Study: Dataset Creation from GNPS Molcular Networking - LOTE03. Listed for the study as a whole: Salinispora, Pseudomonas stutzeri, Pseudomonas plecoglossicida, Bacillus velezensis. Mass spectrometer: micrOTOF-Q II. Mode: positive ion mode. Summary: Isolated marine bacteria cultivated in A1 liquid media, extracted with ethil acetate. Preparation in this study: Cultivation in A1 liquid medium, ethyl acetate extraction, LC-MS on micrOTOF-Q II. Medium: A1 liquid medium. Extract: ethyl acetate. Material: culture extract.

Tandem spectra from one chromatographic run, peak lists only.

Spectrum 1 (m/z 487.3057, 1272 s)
96.028;0.042  105.070;0.047  111.071;0.047  117.091;0.075  120.040;0.169  130.061;0.049  154.052;0.046  258.069;0.044  264.059;0.081  277.196;0.051  279.182;0.042  282.156;0.041  287.194;0.042  290.226;0.061  293.201;0.052  305.196;0.140  306.190;0.058  314.077;0.060  319.223;0.046  333.276;0.057  335.185;0.047  356.084;0.043  367.148;0.051  368.260;0.089  373.164;0.062  392.074;0.045  393.324;0.042  397.270;0.057  445.195;0.047  450.281;0.076  453.231;0.048  468.274;0.087  470.287;0.312  471.270;0.096  485.266;0.132  487.310;1.000

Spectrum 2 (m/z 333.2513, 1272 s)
91.046;0.014  95.078;0.007  104.029;0.008  105.043;0.052  106.076;0.006  107.074;0.007  112.126;0.005  119.072;0.007  136.078;0.006  222.124;0.006  261.217;0.006  271.219;0.007  272.966;0.007  273.060;0.009  273.234;0.542  274.095;0.006  274.236;0.091  275.184;0.010  290.199;0.008  291.242;0.020  292.249;0.007  299.222;0.012  307.144;0.006  308.259;0.006  314.094;0.006  314.210;0.008  315.246;0.117  316.143;0.013  316.245;0.028  317.236;0.010  331.211;0.020  333.255;1.000

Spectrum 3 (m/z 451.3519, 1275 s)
91.042;0.023  95.083;0.041  105.069;0.093  107.084;0.029  109.098;0.020  116.107;0.032  119.082;0.029  121.096;0.036  133.095;0.019  137.051;0.037  268.064;0.023  274.226;0.023  285.256;0.018  295.218;0.028  313.272;0.592  314.110;0.022  321.275;0.019  331.226;0.023  333.249;0.018  339.266;0.118  340.264;0.045  355.227;0.021  356.292;1.000  357.296;0.143  358.310;0.077  365.311;0.137  374.324;0.021  383.331;0.090  384.345;0.020  401.345;0.069  416.302;0.041  417.303;0.036  433.242;0.019  435.262;0.022  435.356;0.024  449.307;0.075

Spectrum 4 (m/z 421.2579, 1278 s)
105.065;0.705  107.098;0.462  111.104;0.273  120.032;0.364  122.108;0.265  127.125;0.341  135.122;0.386  143.084;0.341  149.021;0.341  149.132;0.326  159.077;0.326  244.162;0.326  262.179;0.333  268.060;0.295  275.062;0.265  278.224;0.371  290.268;0.288  300.102;0.311  304.237;0.333  305.219;0.348  306.179;0.303  310.124;0.288  324.103;0.265  327.389;0.311  329.107;0.273  333.194;0.273  342.197;0.273  344.205;0.273  362.237;0.258  367.337;0.599  375.268;0.295  380.266;0.318  384.295;0.288  401.319;0.455  404.077;0.318  419.266;1.000

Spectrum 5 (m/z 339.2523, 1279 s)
91.054;0.041  105.057;0.061  106.067;0.024  111.082;0.053  119.077;0.059  120.078;0.040  135.091;0.065  261.178;0.048  262.089;0.047  263.108;0.041  266.242;0.024  268.111;0.045  269.194;0.034  279.071;0.018  281.121;0.031  282.264;0.042  286.235;0.046  290.124;0.040  295.302;0.052  296.287;0.165  297.113;0.034  297.192;0.029  298.224;0.024  303.214;0.037  305.164;0.039  306.198;0.024  312.142;0.046  319.172;0.071  321.042;0.018  321.132;0.037  321.263;0.045  321.352;0.042  322.174;0.046  323.242;0.041  337.218;0.133  339.253;1.000

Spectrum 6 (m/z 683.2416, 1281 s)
91.047;0.061  95.075;0.041  107.044;0.083  120.038;0.061  272.167;0.043  292.073;0.045  300.129;0.051  339.181;0.055  343.108;0.052  343.297;0.055  362.140;1.000  363.157;0.217  364.147;0.076  366.171;0.046  371.265;0.044  383.112;0.047  398.306;0.061  399.199;0.050  404.205;0.045  412.156;0.062  430.156;0.043  435.113;0.065  437.220;0.046  452.318;0.047  471.120;0.044  474.253;0.054  476.119;0.053  547.133;0.069  547.334;0.046  549.334;0.042  566.472;0.047  618.337;0.044  655.160;0.044  663.442;0.053  680.428;0.081  681.399;0.128

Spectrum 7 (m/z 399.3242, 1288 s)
94.059;0.038  95.049;0.017  112.074;1.000  113.074;0.080  126.089;0.027  129.099;0.032  130.084;0.034  172.098;0.027  189.127;0.023  339.299;0.031  340.288;0.084  341.305;0.018  357.316;0.047  381.311;0.265  382.313;0.054  383.306;0.011  399.323;0.409

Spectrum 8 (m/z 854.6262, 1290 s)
281.093;0.031  341.113;0.025  367.133;0.081  368.138;0.011  396.287;0.019  406.264;0.012  421.305;1.000  422.083;0.016  422.306;0.829  422.950;0.016  423.312;0.170  427.162;0.022  443.283;0.014  453.181;0.059  456.303;0.043  456.475;0.011  457.330;0.050  458.313;0.014  459.260;0.066  464.251;0.012  489.147;0.016  539.211;0.020  640.898;0.012

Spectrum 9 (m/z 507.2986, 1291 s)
105.068;0.064  106.082;0.096  120.079;0.561  121.067;0.064  133.065;0.071  202.985;0.053  261.161;0.211  267.151;0.202  287.203;0.109  295.141;1.000  296.148;0.157  296.265;0.069  308.253;0.088  315.197;0.118  316.215;0.053  335.260;0.066  341.063;0.060  342.146;0.055  346.173;0.054  349.197;0.058  356.301;0.073  360.240;0.591  361.256;0.075  371.243;0.069  376.016;0.052  394.201;0.175  395.222;0.061  398.319;0.062  399.318;0.096  408.235;0.326  421.301;0.056  426.284;0.053  462.299;0.062  465.286;0.073  473.243;0.067  479.306;0.055

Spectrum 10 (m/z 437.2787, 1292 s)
97.071;0.024  103.051;0.038  107.080;0.047  108.081;0.030  121.099;0.024  133.103;0.026  146.063;0.026  164.147;0.027  227.183;0.025  266.107;0.024  270.241;0.026  287.154;0.024  301.093;0.041  302.145;0.034  305.204;0.098  306.223;0.049  322.261;0.073  323.261;0.033  333.271;0.027  340.268;0.070  341.302;0.040  342.197;0.040  356.294;0.136  357.301;0.540  358.302;0.063  359.143;0.038  359.303;0.032  364.113;0.028  388.221;0.026  390.092;0.034  419.234;0.032  419.363;0.026  420.107;0.057  435.235;0.027  435.331;0.027  437.277;1.000

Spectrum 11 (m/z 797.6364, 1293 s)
112.065;0.100  161.173;0.049  284.164;0.053  287.172;0.060  301.050;0.057  304.061;0.043  314.975;0.041  327.233;0.042  329.180;0.052  357.259;0.042  358.103;0.043  373.200;0.079  380.172;0.050  381.308;0.054  384.279;0.042  399.320;1.000  400.323;0.365  401.310;0.071  421.293;0.329  422.152;0.043  422.310;0.113  423.286;0.049  437.275;0.050  439.304;0.051  485.103;0.043  498.083;0.046  506.251;0.042  529.279;0.224  530.252;0.041  547.248;0.043  573.196;0.055  593.429;0.044  624.211;0.046  697.307;0.042  726.569;0.050  782.291;0.043

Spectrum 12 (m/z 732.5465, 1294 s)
117.095;0.038  161.128;0.041  291.218;0.212  292.220;0.035  349.260;0.132  350.233;0.057  355.158;0.031  367.281;0.047  407.291;0.145  411.279;0.027  419.230;0.032  421.298;0.328  422.309;0.062  423.282;0.028  426.249;0.034  444.275;0.042  465.352;0.105  466.337;0.034  467.332;0.033  482.295;0.027  494.267;0.027  499.275;0.030  523.407;0.043  524.393;0.034  529.281;0.050  530.255;0.025  541.359;0.030  595.179;0.028  715.198;0.042  715.512;0.287  716.510;0.132  717.362;0.029  717.528;0.040  718.510;0.038  730.417;0.052  732.548;1.000
